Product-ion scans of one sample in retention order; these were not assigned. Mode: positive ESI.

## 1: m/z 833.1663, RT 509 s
184.0719 (44), 185.0752 (13), 264.2679 (6), 265.2720 (5), 632.6299 (6), 634.6372 (13), 650.6385 (12), 651.6411 (30), 652.6447 (100), 653.6517 (11), 668.6445 (10), 669.6490 (33), 670.6550 (100), 671.6602 (11), 796.6774 (5), 797.6754 (5), 815.6975 (8), 833.1653 (98)

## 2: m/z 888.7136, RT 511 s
184.0717 (9), 703.6545 (36), 830.6566 (100)

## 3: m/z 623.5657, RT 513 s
252.2651 (3), 253.2712 (2), 264.2662 (27), 265.2702 (23), 266.2854 (4), 267.2860 (4), 282.2782 (4), 283.2803 (4), 339.2874 (58), 340.2900 (60), 341.3039 (11), 575.5959 (2), 587.5902 (11), 604.5908 (2), 605.5377 (14), 605.6003 (100), 606.5495 (4)

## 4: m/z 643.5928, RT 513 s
339.2861 (7), 340.2916 (13), 341.2971 (22), 342.3040 (20), 343.3087 (17), 344.3135 (10), 606.5557 (4), 607.5526 (6), 608.5551 (100), 626.5651 (7), 643.5906 (33)

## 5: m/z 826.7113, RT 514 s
184.0713 (3), 264.2670 (13), 278.2822 (10), 628.6328 (14), 630.6489 (2), 646.6442 (48), 664.6562 (8), 808.6957 (100), 815.6890 (3)

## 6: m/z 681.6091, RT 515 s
59.0631 (2), 263.2354 (4), 264.2401 (3), 381.2983 (10), 382.3019 (13), 383.3146 (32), 384.3183 (40), 407.3142 (43), 408.3181 (61), 409.3307 (9), 410.3340 (13), 575.4995 (14), 576.5048 (100), 604.5350 (5), 664.5569 (3)

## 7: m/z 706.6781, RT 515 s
184.0729 (4), 245.2262 (2), 263.2380 (6), 265.2522 (2), 407.3153 (93), 409.3309 (85), 435.3474 (21), 573.4835 (22), 601.5167 (100), 671.5540 (2), 689.5710 (16), 706.6711 (6)

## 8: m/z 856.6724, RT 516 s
184.0737 (17), 292.2999 (2), 646.6439 (1), 658.6466 (5), 660.6596 (1), 661.6089 (1), 676.6564 (8), 694.6664 (7), 715.6462 (2), 838.7086 (14), 845.6788 (1), 853.9224 (1), 856.6727 (100)

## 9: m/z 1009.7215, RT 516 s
184.0738 (16), 308.2944 (11), 587.5383 (7), 726.5435 (2), 815.6956 (100), 870.6888 (3), 992.7952 (15), 1009.7238 (24)

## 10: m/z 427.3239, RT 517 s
86.0989 (3), 118.9227 (4), 136.9331 (2), 162.9455 (20), 180.9533 (6), 184.0630 (8), 222.0199 (7), 264.2749 (12), 295.1989 (3), 308.2339 (2), 410.3713 (4), 410.4041 (3), 418.3227 (41), 427.3251 (100)

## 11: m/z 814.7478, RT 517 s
184.0733 (9), 266.2837 (2), 284.2943 (6), 302.3054 (3), 368.3866 (4), 616.6336 (5), 634.6434 (55), 652.6540 (100), 796.6873 (10)

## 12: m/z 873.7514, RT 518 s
184.0737 (49), 185.0762 (11), 186.0773 (7), 292.2999 (7), 646.6477 (5), 658.6454 (29), 660.6552 (3), 676.6554 (37), 688.6254 (19), 694.6667 (8), 815.6938 (100), 838.7065 (100), 856.7170 (60), 870.8915 (2)

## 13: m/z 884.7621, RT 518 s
59.0634 (2), 184.0733 (2), 195.0360 (5), 264.2680 (2), 339.2877 (10), 423.3816 (11), 628.6383 (1), 646.6444 (8), 664.6488 (1), 686.6697 (2), 687.6242 (22), 704.6766 (2), 705.6353 (8), 808.6955 (16), 826.7011 (6), 849.6925 (2), 866.7268 (9), 884.7537 (100)

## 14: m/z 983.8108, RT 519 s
184.0726 (5), 280.2629 (11), 282.2795 (41), 308.2939 (27), 561.5198 (16), 587.5354 (30), 589.5518 (9), 698.5004 (5), 700.5281 (8), 726.5328 (3), 788.6169 (4), 789.6190 (25), 789.6953 (3), 815.7001 (3), 844.6695 (12), 923.6212 (3), 966.7734 (100), 983.8054 (11)

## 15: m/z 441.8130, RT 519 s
86.0989 (2), 163.0136 (5), 222.0170 (2), 293.1806 (6), 321.2101 (100), 322.2195 (5), 339.2171 (6), 339.2496 (2), 377.2645 (4), 379.2849 (16), 397.3059 (3), 441.8105 (19)

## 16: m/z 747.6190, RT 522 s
59.0637 (13), 184.0735 (9), 185.0786 (2), 605.5548 (1), 606.5455 (11), 630.6110 (1), 745.2108 (1), 747.6146 (100)

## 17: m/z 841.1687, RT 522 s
184.0735 (52), 654.6113 (8), 657.6295 (6), 659.6523 (2), 660.6545 (21), 661.5941 (3), 678.6680 (11), 683.5969 (3), 778.6028 (22), 781.5997 (4), 781.6315 (11), 807.5834 (10), 815.6910 (60), 816.6985 (4), 822.6966 (3), 837.6728 (100), 838.6869 (8), 841.1739 (25)

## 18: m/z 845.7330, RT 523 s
86.0985 (3), 125.0005 (8), 184.0735 (100), 184.9634 (5), 185.0761 (37), 580.4293 (3), 581.4337 (4), 662.6124 (3), 683.6677 (3), 810.6766 (3), 828.7009 (3), 842.9662 (21)

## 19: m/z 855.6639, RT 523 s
184.0735 (21), 661.6109 (3), 683.5938 (7), 714.6412 (17), 807.5779 (12), 817.6988 (2), 844.6730 (100), 845.6719 (13), 855.6661 (72)

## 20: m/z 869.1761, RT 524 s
184.0733 (73), 661.6047 (8), 662.6146 (6), 683.5928 (13), 684.5958 (8), 685.5922 (14), 709.6017 (8), 710.6119 (6), 807.5782 (17), 808.5953 (11), 809.5856 (23), 833.5961 (12), 834.6079 (10), 844.6724 (88), 845.6774 (61), 866.6531 (100), 867.6571 (83), 869.1741 (46)

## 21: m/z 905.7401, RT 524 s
184.0733 (7), 185.0764 (2), 846.6766 (16), 847.6829 (100), 905.7313 (40)

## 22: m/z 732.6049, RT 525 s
184.0733 (9), 263.2369 (2), 339.2929 (2), 340.2910 (4), 341.2917 (2), 393.2973 (1), 407.3138 (5), 409.3246 (2), 433.3307 (4), 435.3442 (32), 437.3568 (4), 591.5521 (2), 599.4984 (21), 617.4904 (1), 627.5361 (6), 697.5776 (1), 715.5805 (10), 732.6052 (100)

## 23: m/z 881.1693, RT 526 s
184.0732 (54), 589.4915 (7), 683.5848 (12), 733.6008 (14), 734.6058 (7), 807.5799 (12), 844.6686 (83), 845.6755 (73), 849.6664 (8), 857.6060 (17), 858.5992 (8), 866.6544 (100), 867.6576 (87), 868.6578 (14), 870.6880 (44), 870.7204 (13), 872.6801 (9), 881.1785 (45)

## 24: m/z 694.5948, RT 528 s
263.2365 (3), 395.3141 (25), 397.3292 (35), 407.3140 (4), 409.3298 (4), 421.3292 (45), 423.3451 (7), 575.4999 (53), 579.5303 (5), 589.5122 (9), 603.5298 (9), 676.6538 (1), 677.5683 (2), 694.5918 (100)

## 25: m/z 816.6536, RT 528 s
184.0735 (50), 185.0764 (11), 675.6221 (100), 798.6833 (4), 814.0697 (3)

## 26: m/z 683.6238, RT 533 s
59.0635 (18), 265.2520 (3), 381.2974 (2), 382.3012 (3), 383.3138 (38), 384.3176 (46), 409.3293 (51), 410.3332 (76), 550.4858 (4), 577.5140 (14), 578.5182 (100), 606.5500 (2), 666.5656 (3)

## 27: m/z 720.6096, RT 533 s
263.2364 (2), 265.2496 (1), 407.3109 (2), 421.3286 (51), 423.3448 (47), 601.5145 (60), 605.5439 (6), 615.5297 (2), 703.5828 (8), 720.6064 (100)

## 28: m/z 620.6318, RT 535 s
250.2462 (1), 251.2620 (1), 254.2861 (1), 264.2638 (1), 266.2823 (22), 284.2926 (3), 354.3696 (8), 525.2057 (1), 602.6176 (31), 608.5548 (1), 608.5773 (1), 618.6569 (4), 620.6303 (100)

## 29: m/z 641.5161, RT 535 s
339.2989 (3), 340.2940 (2), 341.3027 (34), 342.3047 (2), 342.3132 (3), 606.5236 (5), 606.5555 (20), 607.5620 (100), 608.5524 (4), 623.5994 (2), 623.6205 (2), 623.6481 (4), 625.5854 (2)

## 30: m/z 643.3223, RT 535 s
267.2678 (4), 268.2710 (3), 341.3030 (47), 342.3068 (40), 606.6197 (4), 607.5603 (37), 608.5627 (100), 609.5984 (6), 609.9712 (5), 610.1813 (10), 610.3736 (6), 610.5563 (5), 626.5759 (6)

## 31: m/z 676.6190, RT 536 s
131.0855 (3), 203.1771 (2), 215.1745 (2), 217.1906 (3), 231.2104 (3), 264.2653 (12), 280.2983 (3), 282.2812 (3), 292.2995 (13), 297.2622 (7), 310.3050 (3), 315.2680 (19), 389.3036 (42), 391.3183 (10), 640.6353 (6), 641.5846 (41), 658.6447 (60), 659.5909 (100)

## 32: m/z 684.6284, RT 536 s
59.0628 (41), 60.0661 (3), 266.2567 (2), 341.3006 (2), 382.3016 (3), 383.3144 (19), 384.3172 (42), 385.3200 (31), 409.3289 (26), 410.3339 (57), 411.3352 (51), 577.5127 (5), 578.5172 (25), 579.5214 (100), 607.5605 (15), 667.5747 (2)

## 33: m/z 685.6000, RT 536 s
59.0629 (79), 60.0645 (15), 341.3078 (10), 342.3163 (10), 383.3145 (21), 384.3168 (37), 385.3185 (64), 386.3225 (28), 409.3298 (25), 410.3323 (53), 411.3358 (86), 412.3383 (61), 578.5228 (29), 579.5209 (56), 580.5246 (100), 607.5630 (46), 608.5692 (58), 668.5814 (10)

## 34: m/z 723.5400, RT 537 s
59.0628 (5), 323.2253 (28), 341.2380 (3), 379.2530 (2), 397.2726 (2), 603.4931 (2), 607.4926 (2), 663.5217 (40), 706.4995 (4), 706.5435 (1), 723.5410 (100)

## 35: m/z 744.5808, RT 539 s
184.0736 (11), 197.0798 (10), 308.2929 (11), 339.2866 (9), 341.3056 (2), 423.3844 (2), 443.3490 (2), 443.3800 (2), 603.5305 (44), 608.5556 (2), 629.5408 (7), 635.5963 (2), 643.5951 (2), 709.6265 (7), 726.5698 (1), 727.5558 (12), 727.6232 (4), 744.5733 (100)

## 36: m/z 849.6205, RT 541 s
184.0744 (19), 575.4940 (7), 575.5164 (9), 576.5040 (37), 578.5101 (7), 604.5319 (7), 663.6126 (10), 664.6209 (28), 689.6370 (100), 724.3372 (11), 745.5205 (8), 789.5511 (10), 790.6171 (10), 814.6932 (53), 832.7057 (13), 844.6700 (17), 845.6786 (16), 846.6813 (13)

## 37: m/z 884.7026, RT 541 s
184.0738 (13), 320.3300 (2), 573.4818 (1), 587.4666 (1), 613.4783 (1), 674.6758 (1), 686.6776 (5), 704.6865 (6), 722.6978 (1), 866.7371 (15), 867.7004 (1), 881.8696 (1), 884.7039 (100)

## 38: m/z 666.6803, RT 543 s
59.0641 (19), 264.2617 (5), 267.2699 (7), 285.2762 (4), 341.3036 (36), 367.3196 (9), 395.3523 (5), 551.4832 (9), 551.5048 (7), 607.5596 (69), 631.5425 (7), 631.5677 (4), 648.6233 (8), 648.6472 (5), 648.6714 (8), 649.5764 (6), 649.6357 (7), 666.6811 (100)

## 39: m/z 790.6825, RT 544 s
100.1138 (5), 184.0742 (20), 185.0776 (3), 605.5474 (100), 675.6275 (5), 732.5516 (2), 790.6801 (46)

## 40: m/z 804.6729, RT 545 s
184.0739 (14), 547.4711 (2), 573.4892 (7), 575.5089 (3), 601.5159 (4), 605.5450 (1), 642.6189 (1), 663.6157 (4), 689.6400 (40), 746.5941 (3), 787.6346 (2), 804.6779 (100)

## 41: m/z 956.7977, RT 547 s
184.0732 (7), 873.7043 (2), 896.6766 (2), 898.7198 (100)

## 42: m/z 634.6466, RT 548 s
266.2835 (22), 284.2932 (3), 368.3862 (8), 616.6356 (28), 634.6442 (100)

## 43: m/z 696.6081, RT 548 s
239.2367 (1), 265.2512 (2), 395.3120 (6), 397.3280 (41), 409.3279 (9), 423.3440 (50), 577.5129 (56), 591.5320 (12), 605.5483 (4), 661.6035 (1), 679.5895 (2), 696.6083 (100)

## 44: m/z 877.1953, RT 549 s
184.0728 (99), 185.0769 (24), 186.0769 (23), 690.6400 (12), 691.6454 (31), 692.6467 (13), 698.6125 (8), 712.6192 (8), 821.5893 (11), 822.5943 (11), 835.6059 (13), 836.6141 (11), 858.6874 (94), 859.6901 (86), 872.6987 (100), 873.7073 (99), 874.7161 (10), 877.1866 (58)

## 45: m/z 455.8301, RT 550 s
124.9991 (2), 163.0165 (4), 321.2097 (100), 322.2180 (2), 339.2223 (6), 407.3183 (16), 455.8318 (22)

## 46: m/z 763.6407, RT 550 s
59.0624 (27), 124.9999 (4), 184.0734 (85), 185.0761 (18), 186.0772 (13), 188.1568 (3), 282.2733 (5), 310.3119 (100), 339.2864 (65), 421.3494 (4), 423.3376 (8), 463.3481 (4), 492.4020 (6), 576.4982 (5), 578.5137 (21), 603.5250 (28), 648.5742 (3), 746.5631 (73)

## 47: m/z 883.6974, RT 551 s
184.0737 (13), 689.6411 (3), 711.6229 (9), 835.6133 (13), 872.7068 (100), 873.6988 (6), 874.7121 (3), 883.6984 (15)

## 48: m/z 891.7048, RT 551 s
504.3414 (22), 573.4855 (12), 574.4882 (23), 575.5004 (12), 576.5062 (22), 590.4545 (20), 599.4973 (4), 600.5025 (10), 601.5178 (13), 602.5226 (27), 618.5145 (4), 689.6414 (13), 707.4986 (10), 838.7264 (5), 856.7440 (100), 872.7064 (15), 873.7026 (4), 874.7480 (14)

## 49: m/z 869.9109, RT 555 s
184.0732 (59), 683.5898 (5), 684.5952 (3), 686.6092 (7), 689.6912 (4), 711.6218 (5), 807.5826 (8), 810.6010 (14), 835.6149 (9), 843.7257 (5), 844.6737 (63), 845.6764 (19), 847.6909 (4), 848.6960 (4), 851.7456 (12), 865.7064 (8), 866.6533 (100), 867.6592 (29)

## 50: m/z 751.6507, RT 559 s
59.0628 (17), 323.2220 (1), 351.2564 (2), 362.2640 (1), 407.2801 (1), 437.3630 (2), 603.5369 (1), 610.5183 (1), 691.5539 (6), 708.5015 (2), 749.2726 (1), 751.6505 (100)

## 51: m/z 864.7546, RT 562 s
547.4696 (7), 549.4861 (5), 551.5015 (10), 563.4397 (2), 564.4750 (3), 565.4827 (8), 573.4874 (15), 575.5037 (13), 576.5032 (3), 577.5160 (26), 590.4820 (4), 591.4940 (33), 593.5073 (3), 603.5343 (9), 605.5522 (2), 829.7230 (19), 847.7252 (10), 864.7556 (100)

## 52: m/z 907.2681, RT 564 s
59.0631 (24), 221.0850 (23), 281.0483 (25), 341.0207 (28), 342.0144 (19), 355.0717 (59), 356.0720 (45), 429.0857 (100), 430.0893 (66), 575.4995 (49), 577.5157 (36), 589.5117 (23), 603.5350 (31), 837.6592 (21), 871.7682 (32), 872.6938 (17), 890.2361 (27), 894.6897 (32)

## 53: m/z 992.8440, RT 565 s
264.2683 (9), 427.3041 (3), 530.5280 (6), 548.5369 (17), 566.5478 (3), 974.8322 (100), 992.8422 (57)

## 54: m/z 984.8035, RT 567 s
265.2515 (1), 285.2405 (5), 311.2545 (1), 313.2737 (10), 391.2851 (1), 401.2957 (1), 409.2974 (2), 427.3004 (2), 523.4707 (11), 541.4925 (1), 549.4846 (4), 551.5048 (3), 711.5827 (2), 790.6248 (3), 894.6719 (1), 895.7014 (1), 966.8369 (1), 984.8029 (100)

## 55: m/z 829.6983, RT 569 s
59.0635 (12), 184.0739 (5), 264.2687 (1), 530.3895 (1), 576.5139 (1), 602.5162 (2), 604.5339 (1), 619.6173 (1), 631.6180 (4), 648.6233 (1), 649.6288 (4), 688.6286 (1), 769.5182 (1), 794.6804 (1), 811.6799 (13), 812.6447 (3), 827.0519 (1), 829.6973 (100)

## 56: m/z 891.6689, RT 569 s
504.3437 (15), 575.5027 (21), 576.5052 (44), 578.5207 (24), 590.4615 (17), 591.4950 (56), 592.4988 (100), 594.5137 (15), 601.5167 (15), 602.5197 (28), 603.5323 (26), 604.5341 (54), 617.5096 (27), 618.5145 (50), 620.5294 (17), 856.7421 (24), 872.7032 (15), 874.7350 (36)

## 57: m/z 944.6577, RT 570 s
184.0737 (6), 341.3061 (4), 359.3154 (6), 483.3871 (4), 491.3720 (5), 501.3949 (3), 553.2980 (3), 569.3298 (15), 599.4981 (7), 601.5156 (5), 627.5317 (4), 629.5446 (3), 781.6286 (3), 799.6639 (4), 886.7204 (100), 909.7850 (13), 927.7905 (4)

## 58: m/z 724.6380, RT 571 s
337.2765 (2), 338.2795 (2), 409.3277 (4), 423.3462 (29), 425.3585 (25), 426.4009 (3), 427.4003 (2), 437.3494 (1), 451.3795 (3), 551.5073 (2), 591.5364 (2), 605.5460 (37), 619.5607 (5), 681.4771 (1), 689.6340 (10), 706.7029 (2), 707.6234 (2), 724.6350 (100)

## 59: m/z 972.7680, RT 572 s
100.1134 (3), 184.0744 (3), 383.2396 (3), 439.3754 (2), 467.3706 (9), 483.3633 (3), 577.5156 (2), 609.4670 (3), 825.5587 (2), 847.5258 (2), 872.6844 (3), 872.7180 (2), 873.7103 (38), 912.5922 (3), 912.6360 (2), 914.7748 (2), 928.6617 (4), 972.7689 (100)

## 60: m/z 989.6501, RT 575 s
116.9683 (5), 195.0354 (100), 728.5642 (6), 794.6284 (7), 795.5955 (5), 795.6389 (37), 872.7186 (8), 886.7165 (4), 894.6828 (9), 894.7211 (4), 896.7385 (4), 908.5152 (9), 908.5422 (7), 923.7461 (15), 923.7720 (9), 924.5872 (4), 972.5994 (11), 989.6561 (96)

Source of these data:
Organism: Mus musculus
Run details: strain: BKS (C57BLKS/J); genotype: db/+ heterozygote; material: sciatic nerve; method: QTOF positive mode; treatment: high-fat diet (54% kcal lard); time: 36 weeks of age
Title: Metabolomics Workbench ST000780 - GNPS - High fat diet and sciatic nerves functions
